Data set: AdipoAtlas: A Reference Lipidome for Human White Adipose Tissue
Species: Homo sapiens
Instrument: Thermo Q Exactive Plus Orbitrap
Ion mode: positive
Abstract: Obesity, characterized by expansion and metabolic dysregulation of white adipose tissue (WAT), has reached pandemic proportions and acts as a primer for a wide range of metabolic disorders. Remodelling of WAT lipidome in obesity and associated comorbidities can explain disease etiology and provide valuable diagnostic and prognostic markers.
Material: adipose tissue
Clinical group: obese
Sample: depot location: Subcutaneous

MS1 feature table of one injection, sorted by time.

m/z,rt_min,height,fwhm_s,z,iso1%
214.095,2.16,2.8e5,10,-,-
229.050,2.16,2.7e5,17,-,-
280.186,2.17,7.3e5,5,3,53
246.243,2.18,2.4e6,7,1,17
419.775,2.18,8.4e5,6,2,60
571.430,2.18,8.3e5,11,2,64
278.212,2.18,6.3e5,12,-,-
180.087,2.18,2.4e5,45,-,-
536.372,2.19,7.7e5,8,2,52
578.884,2.20,4.9e5,9,-,-
176.093,2.21,5.7e5,4,-,-
506.318,2.21,5.3e5,15,-,-
206.140,2.21,3.0e5,4,-,-
231.136,2.21,2.9e5,5,-,-
165.077,2.21,2.8e5,9,-,-
229.120,2.21,2.3e5,3,-,-
534.357,2.21,2.3e5,13,-,-
151.098,2.22,1.9e6,4,1,8
153.114,2.22,1.6e6,4,-,-
163.098,2.22,1.5e6,3,-,-
165.114,2.22,1.2e6,4,-,-
178.109,2.22,8.6e5,4,-,-
167.129,2.22,6.7e5,4,-,-
190.109,2.22,6.5e5,4,-,-
177.114,2.22,5.4e5,4,-,-
204.125,2.22,4.9e5,4,-,-
194.140,2.22,4.3e5,4,-,-
179.093,2.22,4.3e5,3,-,-
180.125,2.22,4.1e5,5,-,-
167.093,2.22,3.9e5,3,-,-
161.082,2.22,3.7e5,3,-,-
217.120,2.22,3.7e5,4,-,-
179.129,2.22,3.6e5,4,-,-
219.135,2.22,3.4e5,3,-,-
847.080,2.22,3.2e5,31,1,29
175.098,2.22,3.0e5,4,-,-
164.093,2.22,2.6e5,4,-,-
188.093,2.22,2.5e5,4,-,-
202.109,2.22,2.5e5,3,-,-
152.082,2.22,2.1e5,9,-,-
206.104,2.22,2.0e5,3,-,-
191.129,2.22,1.9e5,16,-,-
156.077,2.22,1.9e5,3,-,-
546.375,2.23,7.4e5,7,2,49
304.264,2.23,6.7e5,9,1,23
557.414,2.23,6.5e5,8,2,67
529.383,2.23,3.8e5,7,-,-
168.113,2.23,2.5e5,18,-,-
578.383,2.24,8.0e5,14,-,-
293.191,2.24,4.0e5,34,-,-
156.102,2.24,2.6e5,6,-,-
480.309,2.24,2.2e5,11,-,-
847.582,2.24,2.1e5,26,-,-
529.884,2.25,2.1e5,9,-,-
579.391,2.27,4.4e5,31,-,-
312.202,2.27,2.2e5,5,-,-
692.476,2.28,2.9e5,7,2,95
372.652,2.28,2.4e5,3,-,-
206.140,2.28,2.2e5,4,-,-
372.451,2.29,2.1e5,7,-,-
214.084,2.29,2.9e5,15,-,-
372.251,2.30,1.9e5,5,-,-
464.359,2.31,4.0e5,7,1,26
220.097,2.32,5.5e5,16,-,-
455.260,2.32,2.6e5,11,-,-
572.401,2.32,2.0e5,5,-,-
720.460,2.32,2.0e5,18,1,35
333.709,2.34,1.2e6,11,2,22
202.107,2.34,5.5e5,13,-,-
324.694,2.35,2.0e6,10,1,7
407.316,2.35,8.8e5,5,1,24
316.181,2.35,3.6e5,8,-,-
536.390,2.35,2.6e5,8,2,62
327.172,2.35,2.6e5,9,-,-
335.154,2.35,2.5e5,9,-,-
656.465,2.35,1.9e5,15,-,-
612.383,2.35,1.9e5,7,-,-
214.084,2.36,3.0e5,7,-,-
214.095,2.36,2.8e5,11,-,-
317.143,2.37,1.0e6,13,-,-
335.685,2.37,5.6e5,10,2,37
669.310,2.37,1.9e5,10,-,-
614.412,2.37,1.9e5,8,2,82
295.161,2.38,1.7e6,13,1,11
192.123,2.38,1.4e6,12,1,11
235.129,2.38,1.3e6,13,1,10
593.443,2.38,1.2e6,6,2,64
653.336,2.38,9.6e5,9,1,31
325.196,2.38,6.9e5,9,-,-
560.328,2.38,4.9e5,8,-,-
579.892,2.38,2.8e5,24,-,-
206.140,2.39,2.7e5,4,-,-
569.315,2.40,1.8e6,5,1,23
585.289,2.40,4.6e5,6,1,25
204.125,2.40,3.9e5,4,-,-
441.283,2.40,3.6e5,7,-,-
175.098,2.40,2.8e5,8,-,-
293.143,2.40,2.1e5,5,-,-
278.186,2.41,2.5e6,5,2,32
436.327,2.41,9.2e5,6,1,29
